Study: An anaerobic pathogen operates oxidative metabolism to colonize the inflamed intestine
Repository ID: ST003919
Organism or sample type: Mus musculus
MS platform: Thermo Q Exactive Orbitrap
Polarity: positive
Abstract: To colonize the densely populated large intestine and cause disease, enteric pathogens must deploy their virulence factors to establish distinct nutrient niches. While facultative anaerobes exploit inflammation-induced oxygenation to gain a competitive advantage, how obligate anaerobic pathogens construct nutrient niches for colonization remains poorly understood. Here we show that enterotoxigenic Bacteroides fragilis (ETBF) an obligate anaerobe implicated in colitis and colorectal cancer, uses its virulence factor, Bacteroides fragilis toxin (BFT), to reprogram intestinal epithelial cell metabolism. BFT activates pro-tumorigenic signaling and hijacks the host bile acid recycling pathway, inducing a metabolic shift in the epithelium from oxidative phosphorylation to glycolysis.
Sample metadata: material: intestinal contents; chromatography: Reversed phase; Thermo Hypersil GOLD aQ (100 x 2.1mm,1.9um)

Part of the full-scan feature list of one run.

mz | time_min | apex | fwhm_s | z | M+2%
82.5376 | 0.84 | 1.1e6 | 1 | - | -
275.2077 | 0.84 | 1.2e6 | 7 | 1 | -
289.4873 | 0.84 | 1.1e6 | 6 | - | -
73.5318 | 0.85 | 7.0e6 | 1 | - | -
100.0245 | 0.86 | 3.7e6 | 1 | - | -
129.5943 | 0.86 | 2.5e6 | 7 | - | -
129.0200 | 0.86 | 2.5e6 | 1 | - | -
168.0254 | 0.86 | 2.1e6 | 1 | 1 | 16
95.0441 | 0.87 | 2.6e6 | 1 | - | -
102.0339 | 0.87 | 1.6e6 | 1 | - | -
84.0379 | 0.87 | 1.6e6 | 1 | - | -
199.6110 | 0.87 | 1.4e6 | 6 | - | -
92.5414 | 0.87 | 9.3e5 | 1 | - | -
79.0182 | 0.87 | 5.8e6 | 1 | - | -
129.1386 | 0.88 | 4.0e6 | 5 | 1 | -
138.1076 | 0.88 | 3.0e6 | 7 | - | -
92.0429 | 0.88 | 1.1e6 | 2 | - | -
202.6288 | 0.88 | 9.9e5 | 7 | 2 | -
282.0056 | 0.88 | 9.0e5 | 5 | - | -
123.0403 | 0.88 | 6.8e6 | 2 | - | -
308.2178 | 0.88 | 1.3e6 | 6 | - | -
112.1120 | 0.89 | 2.1e6 | 6 | - | -
173.6262 | 0.89 | 1.9e6 | 6 | - | -
95.0441 | 0.89 | 5.4e6 | 2 | - | -
142.5896 | 0.89 | 2.2e6 | 6 | - | -
337.9692 | 0.89 | 8.8e5 | 4 | - | -
169.0458 | 0.90 | 5.6e6 | 2 | 1 | -
240.9671 | 0.90 | 1.3e6 | 5 | - | -
127.0027 | 0.90 | 1.0e6 | 4 | - | -
243.9972 | 0.90 | 5.7e6 | 5 | - | -
225.9866 | 0.90 | 4.1e6 | 5 | - | -
218.9837 | 0.90 | 3.1e6 | 4 | 1 | -
280.9931 | 0.90 | 2.2e6 | 5 | 1 | 20
92.0431 | 0.90 | 1.8e6 | 5 | - | -
118.0348 | 0.90 | 1.6e6 | 4 | - | -
103.0505 | 0.90 | 1.5e6 | 6 | - | -
152.0325 | 0.90 | 1.0e6 | 5 | - | -
185.0235 | 0.90 | 9.9e5 | 4 | - | -
263.9331 | 0.90 | 9.0e5 | 4 | - | -
80.0347 | 0.90 | 8.8e5 | 6 | - | -
201.9739 | 0.90 | 8.5e5 | 4 | - | -
198.9401 | 0.90 | 4.1e6 | 5 | - | -
139.5273 | 0.90 | 2.1e6 | 5 | - | -
72.0808 | 0.90 | 2.1e6 | 6 | - | -
182.9625 | 0.90 | 2.0e6 | 4 | - | -
186.6340 | 0.90 | 1.9e6 | 7 | 2 | -
214.9176 | 0.90 | 1.8e6 | 5 | - | -
206.6188 | 0.90 | 1.3e6 | 7 | - | -
398.9056 | 0.90 | 1.1e6 | 4 | 1 | -
75.0324 | 0.91 | 1.4e6 | 5 | - | -
73.0278 | 0.91 | 8.6e5 | 3 | - | -
94.5457 | 0.91 | 6.2e6 | 2 | - | -
86.9931 | 0.91 | 3.4e6 | 5 | - | -
84.0380 | 0.91 | 3.2e6 | 5 | - | -
200.9731 | 0.91 | 2.8e6 | 5 | - | -
156.5927 | 0.91 | 2.2e6 | 6 | 2 | -
92.5414 | 0.91 | 1.8e6 | 5 | - | -
423.9546 | 0.91 | 1.6e6 | 4 | 1 | 50
92.5226 | 0.91 | 1.4e6 | 5 | - | -
182.9852 | 0.91 | 8.7e5 | 8 | - | -
71.0291 | 0.92 | 8.4e6 | 4 | - | -
95.0441 | 0.92 | 7.1e6 | 3 | - | -
169.0459 | 0.92 | 6.2e6 | 3 | - | -
143.9969 | 0.92 | 6.1e6 | 5 | - | -
101.0253 | 0.92 | 4.1e6 | 4 | - | -
216.9507 | 0.92 | 4.1e6 | 5 | 1 | 12
257.9771 | 0.92 | 3.6e6 | 5 | - | -
152.1106 | 0.92 | 3.2e6 | 6 | - | -
97.9915 | 0.92 | 1.7e6 | 4 | - | -
353.9468 | 0.92 | 1.6e6 | 5 | 1 | -
190.9794 | 0.92 | 1.5e6 | 6 | - | -
309.9743 | 0.92 | 1.2e6 | 5 | - | -
255.9441 | 0.92 | 1.2e6 | 5 | - | -
105.0033 | 0.92 | 1.2e6 | 4 | - | -
156.0142 | 0.92 | 1.1e6 | 5 | - | -
283.0261 | 0.92 | 1.1e6 | 5 | - | -
192.9764 | 0.92 | 1.1e6 | 5 | - | -
439.9324 | 0.92 | 1.0e6 | 3 | - | -
286.9584 | 0.92 | 9.9e5 | 4 | 1 | -
220.9812 | 0.92 | 8.8e5 | 4 | - | -
88.9530 | 0.92 | 8.7e5 | 5 | - | -
112.9666 | 0.92 | 8.5e5 | 5 | - | -
130.0863 | 0.92 | 8.0e6 | 1 | - | -
224.9898 | 0.92 | 4.0e6 | 4 | - | -
109.5785 | 0.92 | 1.9e6 | 3 | - | -
268.9478 | 0.92 | 1.5e6 | 5 | - | -
151.9497 | 0.92 | 1.4e6 | 6 | - | -
89.1077 | 0.92 | 1.3e6 | 6 | - | -
119.0140 | 0.92 | 9.6e5 | 4 | - | -
138.0894 | 0.92 | 8.5e5 | 3 | - | -
228.6137 | 0.92 | 8.5e5 | 6 | - | -
185.9835 | 0.92 | 8.3e5 | 6 | - | -
99.5313 | 0.93 | 5.4e6 | 5 | - | -
91.0279 | 0.93 | 3.6e6 | 4 | - | -
89.5452 | 0.93 | 1.3e6 | 5 | - | -
129.5761 | 0.93 | 1.2e6 | 3 | - | -
86.0969 | 0.93 | 1.0e6 | 4 | - | -
91.0144 | 0.93 | 9.9e5 | 4 | - | -
124.5839 | 0.93 | 9.1e5 | 3 | - | -
74.0333 | 0.93 | 8.8e6 | 2 | - | -
88.0235 | 0.93 | 1.6e6 | 6 | - | -
70.5143 | 0.93 | 1.6e6 | 5 | - | -
166.1137 | 0.93 | 1.3e6 | 6 | - | -
153.0395 | 0.93 | 1.3e6 | 5 | - | -
94.5439 | 0.93 | 1.1e6 | 5 | - | -
153.9485 | 0.93 | 1.1e6 | 5 | - | -
72.0090 | 0.93 | 8.9e5 | 4 | - | -
312.9202 | 0.93 | 8.3e5 | 5 | - | -
204.1344 | 0.94 | 6.0e6 | 3 | 1 | -
218.1500 | 0.94 | 4.0e6 | 4 | 1 | -
149.9529 | 0.94 | 2.2e6 | 6 | - | -
261.1557 | 0.94 | 1.9e6 | 4 | - | -
72.0279 | 0.94 | 1.7e6 | 6 | - | -
275.1712 | 0.94 | 1.6e6 | 4 | - | -
71.5295 | 0.94 | 1.3e6 | 5 | - | -
160.0843 | 0.94 | 1.1e6 | 1 | - | -
98.0138 | 0.94 | 1.1e6 | 5 | - | -
102.5709 | 0.94 | 1.1e6 | 3 | - | -
202.9706 | 0.94 | 1.1e6 | 4 | - | -
147.5161 | 0.94 | 8.9e5 | 3 | - | -
251.1601 | 0.94 | 8.7e5 | 6 | - | -
117.5760 | 0.94 | 8.2e5 | 4 | - | -
102.9703 | 0.94 | 3.8e6 | 5 | - | -
146.0299 | 0.94 | 3.7e6 | 5 | 1 | -
234.1448 | 0.94 | 2.7e6 | 4 | - | -
248.1605 | 0.94 | 2.5e6 | 4 | - | -
471.2185 | 0.94 | 2.4e6 | 3 | 1 | -
133.0972 | 0.94 | 2.2e6 | 3 | - | -
163.1077 | 0.94 | 1.7e6 | 3 | - | -
124.0870 | 0.94 | 1.3e6 | 6 | - | -
129.1022 | 0.94 | 1.3e6 | 3 | - | -
481.2140 | 0.94 | 9.8e5 | 3 | - | -
141.0509 | 0.94 | 9.3e5 | 4 | - | -
204.5850 | 0.94 | 9.3e5 | 2 | - | -
168.0768 | 0.94 | 4.4e6 | 3 | 1 | -
309.1655 | 0.94 | 3.2e6 | 3 | - | -
116.0706 | 0.94 | 1.3e6 | 4 | - | -
140.9617 | 0.94 | 1.3e6 | 5 | - | -
232.1405 | 0.94 | 1.1e6 | 7 | - | -
504.1921 | 0.94 | 9.2e5 | 3 | - | -
247.0975 | 0.94 | 8.6e5 | 2 | - | -
342.1394 | 0.95 | 9.9e5 | 3 | - | -
156.0769 | 0.95 | 3.5e6 | 6 | - | -
112.0062 | 0.96 | 6.7e6 | 2 | - | -
112.0868 | 0.96 | 2.2e6 | 7 | - | -
234.1813 | 0.96 | 8.6e5 | 5 | - | -
90.9770 | 0.97 | 6.7e6 | 1 | - | -
215.0878 | 0.97 | 1.5e6 | 3 | - | -
266.9274 | 0.97 | 1.1e6 | 2 | - | -
238.1551 | 0.97 | 1.1e6 | 3 | - | -
291.9764 | 0.97 | 1.1e6 | 2 | - | -
334.9154 | 0.97 | 1.0e6 | 2 | - | -
237.0697 | 0.97 | 1.0e6 | 2 | - | -
220.9347 | 0.97 | 2.0e6 | 2 | - | -
318.9373 | 0.97 | 1.8e6 | 2 | 1 | 20
152.9472 | 0.97 | 1.1e6 | 3 | - | -
345.1028 | 0.97 | 1.1e6 | 2 | 2 | -
177.9962 | 0.97 | 1.1e6 | 3 | - | -
386.9247 | 0.97 | 1.0e6 | 2 | 1 | 36
204.9571 | 0.97 | 4.4e6 | 2 | 1 | 16
272.9444 | 0.98 | 3.5e6 | 2 | 1 | 15
340.9318 | 0.98 | 1.7e6 | 2 | - | -
288.9183 | 0.98 | 1.7e6 | 2 | 1 | 26
288.9221 | 0.98 | 1.1e6 | 2 | - | -
161.1286 | 0.98 | 1.2e6 | 5 | - | -
408.9193 | 0.98 | 1.2e6 | 2 | 1 | -
356.9050 | 0.98 | 1.2e6 | 2 | - | -
164.9206 | 0.98 | 1.1e6 | 2 | - | -
424.8926 | 0.98 | 9.7e5 | 2 | - | -
142.9387 | 0.98 | 8.3e5 | 2 | - | -
259.0642 | 0.99 | 1.2e6 | 3 | - | -
327.0515 | 0.99 | 1.1e6 | 3 | - | -
689.2111 | 1.00 | 5.9e6 | 3 | 1 | 7
169.0949 | 1.00 | 5.5e6 | 3 | 1 | -
191.0768 | 1.00 | 3.9e6 | 3 | 1 | -
362.9262 | 1.00 | 2.9e6 | 2 | - | -
106.9506 | 1.00 | 2.7e6 | 3 | - | -
705.1849 | 1.00 | 1.9e6 | 4 | 1 | -
207.0508 | 1.00 | 1.5e6 | 3 | - | -
462.8616 | 1.00 | 1.3e6 | 3 | - | -
364.1213 | 1.00 | 1.1e6 | 5 | 1 | -
498.9012 | 1.00 | 1.0e6 | 2 | - | -
185.0688 | 1.00 | 9.0e5 | 3 | - | -
343.0254 | 1.00 | 8.5e5 | 2 | - | -
582.8626 | 1.00 | 8.4e5 | 2 | - | -
189.1599 | 1.00 | 6.0e6 | 4 | 1 | -
158.9642 | 1.00 | 5.8e6 | 3 | - | -
258.8994 | 1.00 | 3.4e6 | 3 | - | -
378.9002 | 1.00 | 3.4e6 | 3 | 1 | 8
310.9128 | 1.00 | 3.2e6 | 3 | 1 | 8
294.9389 | 1.00 | 2.7e6 | 3 | - | -
446.8877 | 1.00 | 2.4e6 | 2 | 1 | 7
430.9138 | 1.00 | 2.1e6 | 3 | - | -
595.1457 | 1.00 | 2.0e6 | 3 | 1 | -
394.8742 | 1.00 | 1.7e6 | 3 | - | -
549.1403 | 1.00 | 1.6e6 | 3 | 1 | -
514.8753 | 1.00 | 1.3e6 | 2 | - | -
565.1142 | 1.00 | 1.2e6 | 3 | - | -
663.1331 | 1.00 | 8.9e5 | 3 | 1 | -
122.9245 | 1.01 | 2.9e6 | 3 | - | -
235.0568 | 1.01 | 1.9e6 | 3 | - | -
326.8867 | 1.01 | 1.6e6 | 3 | - | -
190.9120 | 1.01 | 1.1e6 | 3 | - | -
197.1010 | 1.01 | 8.1e6 | 3 | 1 | -
213.0749 | 1.01 | 3.7e6 | 3 | 1 | 8
280.0920 | 1.01 | 3.3e6 | 2 | - | -
219.0829 | 1.01 | 3.2e6 | 3 | 1 | -
296.0660 | 1.01 | 3.0e6 | 2 | 1 | -
156.1497 | 1.01 | 2.5e6 | 2 | - | -
258.1102 | 1.01 | 2.3e6 | 2 | - | -
218.0426 | 1.01 | 2.2e6 | 4 | - | -
178.0087 | 1.01 | 1.2e6 | 3 | - | -
266.1598 | 1.02 | 3.3e6 | 2 | 1 | 27
232.8967 | 1.02 | 2.4e6 | 2 | - | -
216.9228 | 1.02 | 2.4e6 | 2 | - | -
80.9484 | 1.02 | 1.9e6 | 2 | - | -
186.0738 | 1.02 | 1.8e6 | 4 | - | -
96.9220 | 1.02 | 1.7e6 | 2 | - | -
288.2280 | 1.02 | 1.7e6 | 2 | - | -
501.0802 | 1.02 | 1.6e6 | 3 | 1 | -
185.9598 | 1.02 | 1.6e6 | 2 | - | -
112.8956 | 1.02 | 1.3e6 | 2 | - | -
120.0032 | 1.02 | 1.2e6 | 2 | - | -
234.8938 | 1.02 | 1.0e6 | 2 | - | -
248.8706 | 1.02 | 9.4e5 | 2 | - | -
202.0477 | 1.02 | 8.8e5 | 3 | - | -
260.1969 | 1.02 | 8.7e5 | 2 | - | -
368.8714 | 1.02 | 8.4e5 | 2 | - | -
120.1019 | 1.02 | 7.5e6 | 3 | - | -
162.6165 | 1.02 | 7.5e6 | 1 | 2 | -
265.1117 | 1.02 | 2.9e6 | 2 | - | -
169.9859 | 1.02 | 2.6e6 | 2 | - | -
134.0189 | 1.02 | 1.9e6 | 2 | - | -
271.0400 | 1.02 | 1.6e6 | 2 | - | -
370.2311 | 1.02 | 1.4e6 | 1 | - | -
150.0139 | 1.02 | 1.0e6 | 3 | - | -
449.0667 | 1.03 | 2.6e6 | 3 | 1 | -
387.0872 | 1.03 | 1.5e6 | 2 | - | -
423.0638 | 1.03 | 1.4e6 | 2 | - | -
517.0544 | 1.03 | 1.3e6 | 2 | 1 | -
126.0219 | 1.03 | 6.7e6 | 2 | - | -
207.2068 | 1.03 | 6.4e6 | 1 | - | -
433.0928 | 1.03 | 4.6e6 | 3 | 1 | -
233.0422 | 1.03 | 1.9e6 | 1 | - | -
192.0243 | 1.03 | 1.3e6 | 2 | - | -
287.0139 | 1.03 | 1.1e6 | 2 | - | -
207.9983 | 1.03 | 8.8e5 | 1 | - | -
245.1804 | 1.04 | 4.3e6 | 1 | - | -
395.0949 | 1.04 | 3.7e6 | 2 | 1 | -
105.1041 | 1.04 | 3.1e6 | 2 | - | -
557.1478 | 1.04 | 1.8e6 | 3 | 1 | -
284.1216 | 1.04 | 1.6e6 | 4 | - | -
512.1022 | 1.04 | 1.4e6 | 1 | - | -
225.0345 | 1.04 | 1.3e6 | 2 | - | -
103.8386 | 1.04 | 1.2e6 | 2 | - | -
156.0268 | 1.04 | 9.0e5 | 3 | - | -
142.0475 | 1.04 | 8.2e5 | 2 | - | -
379.1209 | 1.04 | 6.7e6 | 2 | 1 | -
455.1160 | 1.04 | 5.9e6 | 2 | 1 | -
541.1739 | 1.04 | 3.5e6 | 3 | 1 | -
170.0424 | 1.04 | 3.3e6 | 2 | - | -
198.0850 | 1.04 | 2.9e6 | 1 | - | -
169.0584 | 1.04 | 2.5e6 | 2 | - | -
213.0482 | 1.04 | 2.3e6 | 3 | - | -
205.0683 | 1.04 | 2.1e6 | 2 | - | -
214.0588 | 1.04 | 2.0e6 | 1 | - | -
152.0221 | 1.04 | 1.9e6 | 1 | - | -
383.1158 | 1.04 | 1.7e6 | 1 | - | -
284.0853 | 1.04 | 1.4e6 | 2 | - | -
233.0632 | 1.04 | 1.4e6 | 1 | - | -
545.1688 | 1.04 | 1.3e6 | 1 | - | -
293.0842 | 1.04 | 1.2e6 | 2 | - | -
185.0324 | 1.04 | 1.1e6 | 1 | - | -
104.3765 | 1.04 | 1.1e6 | 2 | - | -
270.0696 | 1.04 | 1.0e6 | 3 | - | -
358.1218 | 1.04 | 8.8e5 | 1 | - | -
246.1812 | 1.04 | 8.6e6 | 3 | 1 | -
707.2215 | 1.04 | 6.9e6 | 2 | 1 | -
319.1611 | 1.04 | 4.3e6 | 2 | 1 | -
136.0482 | 1.04 | 3.8e6 | 1 | - | -
329.2182 | 1.04 | 3.0e6 | 2 | - | -
274.1873 | 1.04 | 2.9e6 | 2 | - | -
146.0812 | 1.04 | 2.3e6 | 2 | - | -
332.0951 | 1.04 | 2.0e6 | 3 | - | -
478.1646 | 1.04 | 2.0e6 | 2 | - | -
721.2368 | 1.04 | 1.7e6 | 1 | - | -
490.1202 | 1.04 | 1.5e6 | 2 | - | -
140.0683 | 1.04 | 1.2e6 | 2 | - | -
869.2742 | 1.04 | 1.2e6 | 2 | - | -
555.1644 | 1.04 | 1.2e6 | 1 | - | -
145.0973 | 1.04 | 9.8e5 | 1 | - | -
399.1444 | 1.04 | 9.7e5 | 2 | - | -
309.1655 | 1.04 | 9.7e5 | 2 | - | -
300.0592 | 1.04 | 8.5e5 | 2 | - | -
137.0710 | 1.04 | 8.5e5 | 1 | - | -
447.2561 | 1.04 | 8.4e5 | 2 | - | -
221.1860 | 1.05 | 8.8e6 | 2 | 1 | -
290.1458 | 1.05 | 8.0e6 | 2 | - | -
244.1656 | 1.05 | 4.4e6 | 2 | 1 | -
76.0395 | 1.05 | 3.1e6 | 2 | - | -
304.1614 | 1.05 | 2.9e6 | 2 | - | -
180.0867 | 1.05 | 2.9e6 | 3 | - | -
144.6178 | 1.05 | 2.1e6 | 2 | - | -
405.1728 | 1.05 | 1.7e6 | 3 | - | -
338.2204 | 1.05 | 1.6e6 | 2 | - | -
353.2182 | 1.05 | 1.3e6 | 2 | - | -
253.1295 | 1.05 | 1.3e6 | 3 | - | -
152.1242 | 1.05 | 1.2e6 | 2 | - | -
341.1068 | 1.05 | 1.2e6 | 2 | - | -
317.1457 | 1.05 | 1.1e6 | 3 | - | -
347.1672 | 1.05 | 1.0e6 | 2 | - | -
328.1250 | 1.05 | 9.7e5 | 1 | - | -
289.1506 | 1.05 | 9.2e5 | 3 | - | -
275.1349 | 1.05 | 9.2e5 | 2 | - | -
255.1338 | 1.05 | 9.0e5 | 2 | - | -
225.1234 | 1.05 | 8.3e5 | 2 | - | -
203.1504 | 1.05 | 7.6e6 | 2 | 1 | -
159.0765 | 1.05 | 5.3e6 | 2 | - | -
432.1712 | 1.05 | 5.1e6 | 2 | 1 | -
258.1103 | 1.05 | 4.6e6 | 2 | - | -
106.0499 | 1.05 | 3.8e6 | 2 | - | -
272.1717 | 1.05 | 3.8e6 | 2 | - | -
462.1817 | 1.05 | 3.8e6 | 2 | 1 | -
102.0551 | 1.05 | 3.6e6 | 2 | - | -
266.1234 | 1.05 | 3.5e6 | 3 | - | -
84.0449 | 1.05 | 3.5e6 | 3 | - | -
357.2244 | 1.05 | 3.0e6 | 2 | 1 | -
173.0558 | 1.05 | 2.7e6 | 2 | - | -
276.1554 | 1.05 | 2.6e6 | 3 | - | -
474.1819 | 1.05 | 2.3e6 | 2 | - | -
304.1503 | 1.05 | 2.1e6 | 3 | - | -
194.6497 | 1.05 | 2.0e6 | 1 | - | -
418.1557 | 1.05 | 1.8e6 | 2 | - | -
361.1828 | 1.05 | 1.8e6 | 2 | - | -
273.1193 | 1.05 | 1.8e6 | 2 | - | -
204.0979 | 1.05 | 1.8e6 | 3 | - | -
400.1464 | 1.05 | 1.6e6 | 2 | - | -
271.1036 | 1.05 | 1.5e6 | 2 | - | -
207.0977 | 1.05 | 1.4e6 | 2 | - | -
172.1193 | 1.05 | 1.4e6 | 2 | - | -
594.2241 | 1.05 | 1.4e6 | 2 | - | -
234.1085 | 1.05 | 1.4e6 | 2 | - | -
86.0605 | 1.05 | 1.3e6 | 2 | - | -
244.1405 | 1.05 | 1.1e6 | 2 | - | -
286.0533 | 1.05 | 1.1e6 | 4 | - | -
270.1175 | 1.05 | 1.0e6 | 4 | - | -
199.0827 | 1.05 | 1.0e6 | 2 | - | -
259.1401 | 1.05 | 1.0e6 | 2 | - | -
277.0894 | 1.05 | 9.6e5 | 2 | - | -
166.0534 | 1.06 | 6.6e6 | 2 | - | -
248.0878 | 1.06 | 5.1e6 | 3 | - | -
115.0632 | 1.06 | 4.3e6 | 2 | - | -
176.1395 | 1.06 | 4.0e6 | 2 | - | -
177.0871 | 1.06 | 3.5e6 | 2 | - | -
476.1612 | 1.06 | 3.5e6 | 2 | 1 | -
533.1827 | 1.06 | 3.4e6 | 2 | 1 | -
456.1825 | 1.06 | 3.1e6 | 2 | - | -
325.1128 | 1.06 | 3.0e6 | 3 | - | -
157.0609 | 1.06 | 2.9e6 | 2 | - | -
252.1078 | 1.06 | 2.8e6 | 2 | - | -
504.1924 | 1.06 | 2.8e6 | 2 | - | -
652.2295 | 1.06 | 2.7e6 | 2 | - | -
468.1383 | 1.06 | 2.2e6 | 2 | - | -
248.1241 | 1.06 | 2.1e6 | 2 | - | -
74.0600 | 1.06 | 1.7e6 | 2 | - | -
247.1401 | 1.06 | 1.6e6 | 2 | - | -
264.1191 | 1.06 | 1.6e6 | 3 | - | -
295.1135 | 1.06 | 1.6e6 | 2 | - | -
278.1533 | 1.06 | 1.5e6 | 2 | - | -
164.0919 | 1.06 | 1.5e6 | 3 | - | -
189.0871 | 1.06 | 1.4e6 | 3 | - | -
695.2356 | 1.06 | 1.3e6 | 2 | - | -
333.2131 | 1.06 | 1.3e6 | 2 | - | -
446.1871 | 1.06 | 1.2e6 | 4 | - | -
391.1821 | 1.06 | 1.2e6 | 3 | - | -
277.1224 | 1.06 | 1.2e6 | 3 | - | -
386.1668 | 1.06 | 1.1e6 | 2 | - | -
133.0608 | 1.06 | 1.1e6 | 3 | - | -
181.1078 | 1.06 | 1.1e6 | 4 | - | -
624.2347 | 1.06 | 1.1e6 | 2 | - | -
638.2138 | 1.06 | 1.0e6 | 2 | - | -
435.1904 | 1.06 | 9.8e5 | 2 | - | -
254.1135 | 1.06 | 9.8e5 | 2 | - | -
402.1611 | 1.06 | 9.5e5 | 2 | - | -
332.1451 | 1.06 | 8.9e5 | 3 | - | -
482.1981 | 1.06 | 8.6e5 | 2 | - | -
255.1075 | 1.06 | 8.3e5 | 3 | - | -
221.0769 | 1.06 | 5.6e6 | 3 | 1 | -
342.1400 | 1.06 | 2.7e6 | 3 | - | -
187.1078 | 1.06 | 2.2e6 | 2 | - | -
221.1133 | 1.06 | 1.8e6 | 3 | - | -
138.0547 | 1.06 | 1.7e6 | 2 | - | -
278.0983 | 1.06 | 1.6e6 | 3 | - | -
536.2185 | 1.06 | 1.5e6 | 2 | - | -
390.1617 | 1.06 | 1.3e6 | 5 | - | -
457.1666 | 1.06 | 1.2e6 | 3 | - | -
339.1399 | 1.06 | 1.1e6 | 3 | - | -
519.2037 | 1.06 | 9.4e5 | 2 | - | -
372.1512 | 1.06 | 9.3e5 | 3 | - | -
81.0340 | 1.06 | 8.7e5 | 4 | - | -
